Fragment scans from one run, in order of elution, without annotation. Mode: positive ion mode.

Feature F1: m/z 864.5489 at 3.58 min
<mzs>864.549 862.480 850.243 848.246 846.541 834.249 810.204 790.226 788.222 774.229 751.460 733.451 708.340 618.391 600.375 561.067 184.024 140.082</mzs>
<intensities>999 213 19 29 31 89 56 20 22 226 20 33 19 44 41 29 32 20</intensities>

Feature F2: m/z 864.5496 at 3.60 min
<mzs>864.549 862.479 848.239 847.544 846.536 834.250 820.529 810.205 774.228 751.458 734.454 733.452 636.404 619.394 618.388 601.379 600.377 140.083</mzs>
<intensities>999 90 17 16 36 47 15 24 89 19 18 33 20 16 46 16 39 16</intensities>

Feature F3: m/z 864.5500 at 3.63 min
<mzs>864.550 862.482 847.543 846.537 834.252 820.526 774.227 751.466 733.451 636.398 619.392 618.386 601.377 600.379 469.302 441.307 370.231 184.024</mzs>
<intensities>999 60 15 30 38 18 57 22 36 14 29 59 13 34 19 12 16 12</intensities>

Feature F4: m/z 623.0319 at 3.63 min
<mzs>623.031 558.014 541.007 540.004 477.985 475.990 457.978 455.983 415.967 413.971 393.964 353.947 351.952 331.945 289.932 210.132</mzs>
<intensities>999 274 97 844 319 161 55 151 109 123 159 39 69 96 51 291</intensities>

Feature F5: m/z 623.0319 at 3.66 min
<mzs>623.031 558.016 541.007 540.004 477.985 475.990 457.979 455.983 415.967 413.971 393.964 353.947 351.952 331.943 329.949 289.931 211.135 210.131</mzs>
<intensities>999 250 94 835 320 177 51 138 111 115 170 38 68 86 36 53 39 457</intensities>

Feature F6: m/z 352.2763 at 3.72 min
<mzs>352.276 163.127 149.109 135.093 125.071 123.091 121.075 116.044 111.089 111.053 109.073 107.057 98.031 97.072 95.056 83.054 70.031 69.036</mzs>
<intensities>598 159 103 76 58 135 100 999 200 91 121 167 913 132 129 245 63 142</intensities>

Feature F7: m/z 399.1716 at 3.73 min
<mzs>399.171 397.283 366.289 352.276 298.263 251.107 239.124 185.059 161.071 150.044 141.027 134.072 133.075 122.072 121.040 107.056 105.041 81.039</mzs>
<intensities>999 10 20 15 10 11 10 13 9 9 14 18 9 11 28 15 38 13</intensities>

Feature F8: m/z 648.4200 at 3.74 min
<mzs>648.420 617.398 616.393 522.320 521.317 490.297 489.291 409.232 408.231 377.206 376.203 366.179 294.156 263.131 262.128 253.092 232.115 210.132</mzs>
<intensities>999 37 100 43 131 30 134 50 202 52 252 43 46 31 240 39 18 34</intensities>

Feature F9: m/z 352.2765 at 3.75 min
<mzs>352.276 163.127 149.110 135.093 125.071 123.091 121.075 116.044 111.089 111.053 109.073 107.057 98.031 97.072 95.056 93.040 83.053 69.035</mzs>
<intensities>602 141 76 62 62 160 111 999 198 92 138 148 919 144 99 67 211 115</intensities>

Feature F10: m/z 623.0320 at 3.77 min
<mzs>623.032 558.015 541.007 540.003 477.986 475.990 457.979 455.983 415.966 413.971 393.964 373.956 353.946 351.952 331.944 289.932 287.934 210.131</mzs>
<intensities>999 274 100 828 315 175 58 159 114 108 183 36 40 66 91 51 39 100</intensities>

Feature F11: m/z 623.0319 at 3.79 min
<mzs>623.032 558.015 541.008 540.004 477.985 475.989 457.979 455.984 415.967 413.970 393.964 351.951 333.941 331.944 291.928 289.930 269.923</mzs>
<intensities>999 268 93 816 342 172 61 164 104 100 177 72 37 87 39 49 39</intensities>

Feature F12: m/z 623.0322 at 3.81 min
<mzs>623.031 558.015 541.006 540.004 477.985 475.990 457.979 455.983 415.966 413.971 393.964 351.952 331.945 289.931</mzs>
<intensities>999 285 93 819 334 152 43 163 112 100 166 70 81 47</intensities>

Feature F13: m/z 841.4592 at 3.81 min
<mzs>841.459 770.440 769.438 765.409 764.405 741.408 669.379 668.373 667.368 643.331 453.207 440.231 439.227 426.213 425.209 389.259 374.258 243.069</mzs>
<intensities>999 6 13 28 103 8 6 8 19 13 9 6 34 10 56 9 6 7</intensities>

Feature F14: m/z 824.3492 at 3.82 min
<mzs>638.263 636.265 625.252 624.247 622.248 511.160 509.161 497.144 495.146 384.056 382.058 370.039 368.041 274.132 260.115 190.067 143.046 103.046</mzs>
<intensities>528 521 260 645 634 709 740 785 835 839 991 987 999 268 341 423 300 780</intensities>

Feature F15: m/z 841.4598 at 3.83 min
<mzs>841.459 769.436 765.407 764.405 741.407 668.370 667.367 643.333 453.203 440.232 439.227 426.214 425.210 413.211 397.301 389.261 243.068</mzs>
<intensities>999 7 15 50 12 10 22 7 6 8 43 17 75 5 5 10 5</intensities>

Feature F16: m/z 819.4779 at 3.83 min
<mzs>636.265 622.249 509.160 495.147 382.058 370.040 368.042 243.144 229.128 225.133 193.104 175.076 143.047 115.048 111.016 103.046 99.015 75.011</mzs>
<intensities>139 189 190 194 212 127 270 163 173 119 98 253 999 264 380 150 195 96</intensities>

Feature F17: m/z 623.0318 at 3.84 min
<mzs>623.032 558.015 541.006 540.004 477.986 475.989 457.980 455.983 415.967 413.971 393.964 353.948 351.952 331.944 289.932 210.132</mzs>
<intensities>999 286 110 868 335 182 52 149 123 112 164 37 69 98 49 39</intensities>

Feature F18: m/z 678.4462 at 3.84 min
<mzs>678.446 578.391 567.365 566.363 565.360 549.357 548.353 547.350 453.277 452.273</mzs>
<intensities>999 12 15 61 143 17 98 285 47 169</intensities>

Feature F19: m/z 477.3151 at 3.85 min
<mzs>477.315 406.197 404.192 403.296 402.291 377.188 368.225 339.222 339.184 338.217 337.152 297.138 282.149 281.142 201.109 173.077 127.012 105.041</mzs>
<intensities>999 15 20 62 148 12 10 27 11 17 28 21 16 15 25 13 12 13</intensities>

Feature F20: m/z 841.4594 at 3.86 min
<mzs>841.458 769.437 765.408 764.404 742.408 741.404 668.369 667.363 643.325 453.204 440.229 439.225 426.216 425.211 402.291 389.260 243.069 156.081</mzs>
<intensities>999 20 16 72 7 21 12 26 7 12 13 36 17 85 11 26 8 7</intensities>

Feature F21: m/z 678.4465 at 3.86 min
<mzs>678.446 578.393 566.363 565.361 549.359 548.353 547.349 453.276 452.273 434.261</mzs>
<intensities>999 16 51 153 21 105 280 58 161 11</intensities>

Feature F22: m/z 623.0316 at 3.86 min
<mzs>623.032 558.015 541.008 540.004 478.982 477.986 475.990 457.979 455.984 415.967 413.971 393.964 373.957 351.951 331.945 289.931 210.132</mzs>
<intensities>999 272 85 832 36 312 185 51 148 105 105 191 36 60 92 54 40</intensities>

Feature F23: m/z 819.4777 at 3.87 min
<mzs>636.266 622.248 511.158 509.162 495.146 384.055 382.058 370.040 368.041 243.145 229.128 225.132 175.076 143.046 115.048 111.016 103.047 99.015</mzs>
<intensities>160 105 103 234 214 104 264 100 244 163 161 117 241 999 273 400 191 194</intensities>

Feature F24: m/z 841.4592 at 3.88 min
<mzs>841.459 769.433 765.408 764.406 742.408 741.406 668.334 667.357 440.260 440.232 439.227 438.269 426.212 425.209 402.291 389.259 251.111 156.080</mzs>
<intensities>999 15 11 34 13 28 10 25 7 9 38 11 17 80 23 35 10 10</intensities>

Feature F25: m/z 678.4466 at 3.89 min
<mzs>678.446 566.362 565.362 549.356 548.352 547.349 453.275 452.274</mzs>
<intensities>999 60 154 23 110 330 47 185</intensities>

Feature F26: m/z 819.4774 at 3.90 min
<mzs>636.269 509.159 438.270 402.291 382.058 243.143 229.128 225.132 211.116 207.121 193.104 175.076 143.047 115.048 111.016 103.047 101.030 99.015</mzs>
<intensities>99 98 126 155 144 177 186 132 110 103 145 291 999 267 513 86 86 186</intensities>

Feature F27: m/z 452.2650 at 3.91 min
<mzs>452.265 434.253 422.235 420.237 416.287 400.273 399.279 398.276 387.260 386.257 385.263 384.259 362.298 349.284 348.281 120.076 102.062 88.045</mzs>
<intensities>64 57 93 137 108 109 83 347 44 297 251 999 163 110 464 232 55 67</intensities>

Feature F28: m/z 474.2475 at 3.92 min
<mzs>441.271 440.267 439.273 438.269 403.295 402.292</mzs>
<intensities>42 261 200 814 234 999</intensities>

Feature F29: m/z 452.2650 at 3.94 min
<mzs>452.265 434.254 422.235 420.237 416.287 400.274 399.279 398.276 387.261 386.258 385.263 384.260 362.297 349.285 348.282 120.076 102.063 88.045</mzs>
<intensities>54 48 80 117 95 100 90 332 42 290 248 999 76 56 244 198 48 49</intensities>

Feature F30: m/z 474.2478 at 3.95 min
<mzs>440.267 439.273 438.269 403.295 402.292</mzs>
<intensities>322 266 999 150 679</intensities>

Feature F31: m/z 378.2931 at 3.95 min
<mzs>378.293 195.156 185.117 184.114 177.143 167.105 166.102 148.089 138.104 135.056 125.071 121.075 109.073 107.057 83.054</mzs>
<intensities>179 41 104 999 75 85 924 65 222 114 44 81 53 82 40</intensities>

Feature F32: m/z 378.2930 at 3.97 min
<mzs>378.293 195.155 185.117 184.114 177.144 167.105 166.101 148.089 138.103 135.056 125.070 121.075 109.074 107.058 83.054</mzs>
<intensities>183 47 93 999 76 92 922 66 233 109 46 91 49 93 48</intensities>

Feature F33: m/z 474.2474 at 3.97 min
<mzs>440.267 439.273 438.269 403.295 402.292</mzs>
<intensities>317 251 999 117 527</intensities>

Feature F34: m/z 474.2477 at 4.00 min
<mzs>440.268 439.273 438.269 403.295 402.292</mzs>
<intensities>312 251 999 133 531</intensities>

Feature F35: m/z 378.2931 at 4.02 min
<mzs>378.293 195.156 185.117 184.114 177.144 167.105 166.102 148.089 138.104 135.056 125.070 121.075 109.073 107.057 83.054</mzs>
<intensities>163 46 93 999 79 88 919 60 248 115 52 89 60 85 50</intensities>

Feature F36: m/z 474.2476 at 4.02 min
<mzs>440.268 439.273 438.270 403.295 402.292</mzs>
<intensities>306 250 999 114 482</intensities>

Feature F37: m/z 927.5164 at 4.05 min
<mzs>476.244 475.251 474.247 441.271 440.268 439.273 438.270 402.291</mzs>
<intensities>143 59 236 70 309 258 999 53</intensities>

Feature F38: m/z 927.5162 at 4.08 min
<mzs>477.248 476.245 475.250 474.247 441.271 440.268 439.273 438.270 402.292</mzs>
<intensities>50 200 88 317 71 308 252 999 51</intensities>

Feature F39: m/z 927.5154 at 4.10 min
<mzs>477.247 476.245 475.251 474.248 441.270 440.267 439.273 438.270 402.292</mzs>
<intensities>52 194 91 335 65 331 253 999 46</intensities>

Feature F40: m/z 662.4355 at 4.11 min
<mzs>662.436 617.393 616.394 536.334 535.333 507.300 490.294 489.290 423.247 422.246 380.196 377.206 376.203 308.173 267.109 263.134 262.129 210.131</mzs>
<intensities>999 36 82 30 120 26 43 97 48 203 74 61 188 49 47 26 200 43</intensities>

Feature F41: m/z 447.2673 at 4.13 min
<mzs>447.267 434.253 420.237 398.276 384.260 348.281 120.075</mzs>
<intensities>907 42 141 362 999 96 154</intensities>

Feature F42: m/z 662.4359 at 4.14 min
<mzs>662.435 617.398 616.395 536.336 535.332 507.305 489.292 423.250 422.247 380.197 377.206 376.202 308.171 267.109 263.131 262.128 232.114 210.132</mzs>
<intensities>999 31 93 28 115 33 116 48 245 65 44 232 49 49 30 230 36 48</intensities>

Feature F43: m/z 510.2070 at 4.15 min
<mzs>475.231 474.229 473.235 472.231 439.254 438.252 437.257 436.254 400.276</mzs>
<intensities>65 251 107 430 78 319 259 999 66</intensities>

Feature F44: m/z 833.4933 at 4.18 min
<mzs>485.307 472.230 467.297 243.144 225.132 207.121 175.076 165.107 144.050 143.047 137.108 115.048 111.017 101.031 99.015 85.033 75.011</mzs>
<intensities>83 48 44 309 229 157 253 44 91 999 109 224 359 66 142 51 63</intensities>

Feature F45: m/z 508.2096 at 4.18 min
<mzs>506.316 505.311 474.229 473.236 472.231 438.252 437.258 436.254 400.276</mzs>
<intensities>77 205 240 103 421 250 226 999 52</intensities>

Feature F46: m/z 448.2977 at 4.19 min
<mzs>448.297 434.252 420.236 416.287 398.276 385.266 384.260 361.194 348.282 321.119 263.185 226.089 208.077 120.076 102.062 88.044</mzs>
<intensities>999 52 173 29 166 29 533 27 40 26 23 133 49 87 22 25</intensities>

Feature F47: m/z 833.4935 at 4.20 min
<mzs>485.306 467.296 244.148 243.144 225.132 207.120 175.076 165.106 144.050 143.047 141.067 137.108 115.048 111.016 101.031 99.015 85.033 75.011</mzs>
<intensities>83 46 50 311 220 156 274 50 76 999 43 122 254 398 66 181 60 78</intensities>

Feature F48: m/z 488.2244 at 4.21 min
<mzs>468.216 456.197 454.200 452.246 450.249 434.236 433.241 432.238 422.217 421.223 420.219 419.225 418.222 396.261 384.242 383.248 382.244 120.076</mzs>
<intensities>68 153 173 68 106 203 85 348 88 137 609 259 999 102 103 78 328 290</intensities>

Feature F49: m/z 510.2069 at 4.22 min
<mzs>476.227 475.233 474.229 473.235 472.231 439.255 438.252 437.257 436.254 400.276 237.206</mzs>
<intensities>47 58 239 106 387 66 306 250 999 58 47</intensities>

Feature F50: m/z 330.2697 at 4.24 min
<mzs>330.269 148.052 122.070 106.045 105.041 103.026</mzs>
<intensities>107 44 113 77 999 41</intensities>

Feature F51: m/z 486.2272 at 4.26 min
<mzs>486.226 470.213 468.216 456.197 454.199 450.248 434.235 433.241 432.238 421.222 420.219 419.225 418.222 396.260 384.242 383.247 382.244 120.075</mzs>
<intensities>76 89 76 218 219 92 196 91 346 97 578 253 999 94 91 76 324 273</intensities>

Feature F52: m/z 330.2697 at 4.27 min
<mzs>330.269 122.071 106.045 105.041</mzs>
<intensities>133 100 85 999</intensities>

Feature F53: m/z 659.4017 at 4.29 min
<mzs>243.144 225.134 207.120 175.076 165.107 161.110 147.094 144.051 143.047 141.067 137.108 115.048 111.017 109.074 101.031 99.015 85.034 75.012</mzs>
<intensities>306 240 389 182 142 89 153 99 999 143 209 338 308 102 112 245 141 78</intensities>

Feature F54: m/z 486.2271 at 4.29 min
<mzs>470.213 468.215 456.198 455.203 454.200 450.250 434.236 433.243 432.238 421.222 420.219 419.226 418.222 396.260 384.241 383.247 382.244 120.076</mzs>
<intensities>75 84 222 72 239 83 202 91 363 92 577 238 999 96 92 70 323 268</intensities>

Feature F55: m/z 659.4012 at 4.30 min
<mzs>243.144 225.133 207.121 175.075 165.106 161.111 147.093 144.050 143.046 141.067 137.109 115.048 111.017 109.073 101.031 99.015 85.034 75.011</mzs>
<intensities>309 293 379 200 131 103 138 97 999 159 159 321 360 77 136 206 112 86</intensities>

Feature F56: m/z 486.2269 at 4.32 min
<mzs>486.227 470.213 468.216 456.196 455.205 454.199 450.249 434.236 433.242 432.238 421.221 420.219 419.224 418.222 396.260 384.242 382.244 120.075</mzs>
<intensities>91 109 87 282 72 270 97 176 87 322 97 588 246 999 102 97 335 264</intensities>

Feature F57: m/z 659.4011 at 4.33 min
<mzs>337.207 243.144 225.133 207.121 189.109 175.076 165.105 147.094 143.047 141.067 137.107 115.048 111.017 109.073 101.030 99.015 95.055 85.034</mzs>
<intensities>96 326 424 526 108 242 184 165 999 199 211 496 579 111 176 355 82 301</intensities>

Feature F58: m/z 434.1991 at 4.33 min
<mzs>434.200 400.218 399.225 398.222 383.210 382.207 381.214 380.210 345.235 344.232 153.038</mzs>
<intensities>54 104 72 320 50 312 252 999 54 228 122</intensities>

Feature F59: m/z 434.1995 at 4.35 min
<mzs>434.199 400.219 399.224 398.221 383.210 382.208 381.213 380.210 345.236 344.232 166.048 153.038</mzs>
<intensities>51 92 64 286 47 322 249 999 54 240 44 143</intensities>

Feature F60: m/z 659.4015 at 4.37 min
<mzs>657.428 657.381 487.275 472.274 420.228 337.208 306.158 281.141 276.216 260.110 254.235 243.145 220.116 210.132 175.078 143.047 115.047 111.018</mzs>
<intensities>318 999 324 299 321 795 342 315 284 360 318 371 371 260 297 697 350 340</intensities>

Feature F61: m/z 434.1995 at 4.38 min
<mzs>434.198 400.219 399.224 398.222 383.210 382.208 381.214 380.210 345.236 344.232 153.038</mzs>
<intensities>51 99 69 305 49 318 263 999 44 202 123</intensities>

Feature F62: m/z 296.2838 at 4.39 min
<mzs>296.283 226.201 212.184 198.166 184.149 170.133 156.116 142.099 135.093 121.074 114.065 111.053 93.039 88.081 86.029 83.054 71.053 69.036</mzs>
<intensities>999 161 96 118 316 364 276 120 84 82 124 76 70 163 72 91 92 73</intensities>

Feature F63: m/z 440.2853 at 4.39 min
<mzs>440.285 406.314 405.311 404.306 401.221 400.219 384.209 383.210 382.208 381.212 345.235 344.231 153.038</mzs>
<intensities>891 43 242 999 55 119 103 226 495 99 57 60 62</intensities>

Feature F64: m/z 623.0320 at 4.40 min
<mzs>623.031 581.277 566.248 565.243 558.015 541.006 540.004 539.261 538.255 521.252 477.986 475.990 455.983 415.967 413.971 393.964 351.951 331.944</mzs>
<intensities>999 62 104 198 278 85 855 67 283 89 312 159 154 120 105 194 62 89</intensities>

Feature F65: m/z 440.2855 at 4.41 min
<mzs>440.285 405.310 404.308 401.222 400.219 384.207 383.210 382.208 381.214 345.236 344.231 153.037</mzs>
<intensities>765 267 999 42 105 104 194 393 95 47 51 44</intensities>

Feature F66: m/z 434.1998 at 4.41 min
<mzs>434.199 400.220 399.225 398.221 383.211 382.208 381.214 380.210 345.235 344.233 153.038</mzs>
<intensities>49 97 73 310 45 305 261 999 45 186 119</intensities>

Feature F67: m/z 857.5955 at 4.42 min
<mzs>855.476 443.286 442.284 441.289 440.286 405.311 404.308</mzs>
<intensities>42 65 303 255 999 119 492</intensities>

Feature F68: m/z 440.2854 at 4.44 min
<mzs>440.285 405.311 404.307 383.210 382.207</mzs>
<intensities>358 247 999 43 109</intensities>

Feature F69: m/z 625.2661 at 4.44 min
<mzs>625.266 623.032 622.029 565.244 558.015 540.004 538.256 477.985</mzs>
<intensities>107 257 999 46 45 144 68 60</intensities>

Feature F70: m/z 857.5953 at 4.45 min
<mzs>442.283 441.289 440.286 405.311 404.307</mzs>
<intensities>178 154 607 252 999</intensities>

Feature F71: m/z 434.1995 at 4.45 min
<mzs>434.197 400.220 399.225 398.221 383.207 382.207 381.212 380.210 345.235 344.232 153.039</mzs>
<intensities>41 107 70 289 47 273 205 999 59 204 129</intensities>

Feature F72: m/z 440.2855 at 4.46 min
<mzs>440.285 405.311 404.307</mzs>
<intensities>266 263 999</intensities>

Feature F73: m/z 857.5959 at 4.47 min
<mzs>442.283 441.289 440.285 405.311 404.308</mzs>
<intensities>185 166 592 253 999</intensities>

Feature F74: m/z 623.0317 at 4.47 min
<mzs>623.031 566.250 565.243 558.015 541.006 540.004 539.260 538.255 521.253 477.986 475.991 466.232 455.983 415.966 413.971 393.963 331.945 254.233</mzs>
<intensities>999 107 207 258 82 842 77 306 96 318 174 66 139 92 109 182 92 191</intensities>

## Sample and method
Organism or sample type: Lyngbya sp.
MS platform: impact HD
Setting: Puerto Rico
Extract: dichloromethane-methanol (2:1)
Material: cyanobacterial biomass
Title: Moorena bouillonii extracts
